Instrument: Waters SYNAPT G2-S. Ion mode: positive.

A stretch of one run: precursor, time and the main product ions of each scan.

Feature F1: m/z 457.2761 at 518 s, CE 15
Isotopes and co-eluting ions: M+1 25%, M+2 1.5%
Strong (>15%)	457.2773
Weak (<15%)	182.0553 272.3131 287.9145 299.1212 316.7192 373.3478 397.8271 446.1068 448.7874

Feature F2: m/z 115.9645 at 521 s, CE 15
Strong (>15%)	111.9855

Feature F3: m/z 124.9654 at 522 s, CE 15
Strong (>15%)	124.0888

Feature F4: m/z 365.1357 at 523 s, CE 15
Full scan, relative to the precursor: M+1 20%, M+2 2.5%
Strong (>15%)	365.1351
Weak (<15%)	110.0260 117.0735 123.9483 200.1429 243.1014 304.2642 305.7075 319.7223 324.8083

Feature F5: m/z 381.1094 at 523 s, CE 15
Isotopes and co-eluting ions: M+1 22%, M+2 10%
Strong (>15%)	147.1002 262.1195
Weak (<15%)	147.0482 165.8701 186.9168 227.0694 275.1212 287.8356 346.9513 361.2129

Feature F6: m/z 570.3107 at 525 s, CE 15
Strong (>15%)	184.8914 192.0483 293.0322 320.8678 324.3399 347.8268 495.3843 523.3229 527.8174 539.2800

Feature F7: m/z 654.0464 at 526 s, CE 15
Strong (>15%)	654.0477
Weak (<15%)	165.0863 181.9983 317.1576 403.7352 409.4070 444.9736 553.2087 590.6176 642.6268

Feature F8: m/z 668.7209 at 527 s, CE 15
Strong (>15%)	668.7213
Weak (<15%)	237.0360 419.0345 548.7939 616.3457 640.0488 641.1201 644.7127 646.0346 662.3687

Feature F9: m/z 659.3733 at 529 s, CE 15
Strong (>15%)	586.8455 586.9936 608.6558 610.3710 615.6823 636.3574 639.7118 642.3476 645.6498 659.3738

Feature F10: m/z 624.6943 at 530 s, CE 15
Strong (>15%)	551.6520 590.6522 595.6799 624.6926
Weak (<15%)	419.2177 524.2851 530.9351 551.3055 601.3366 601.6636

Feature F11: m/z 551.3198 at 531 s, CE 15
Strong (>15%)	446.7341 551.3209
Weak (<15%)	271.1552 313.1758 316.1769 363.1754 478.1221 507.2740 529.2917 537.4218

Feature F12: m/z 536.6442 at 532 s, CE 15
Strong (>15%)	536.6452
Weak (<15%)	195.0723 331.1682 458.0751 488.1304 490.7133 509.4178 516.7715 526.7432 529.4619
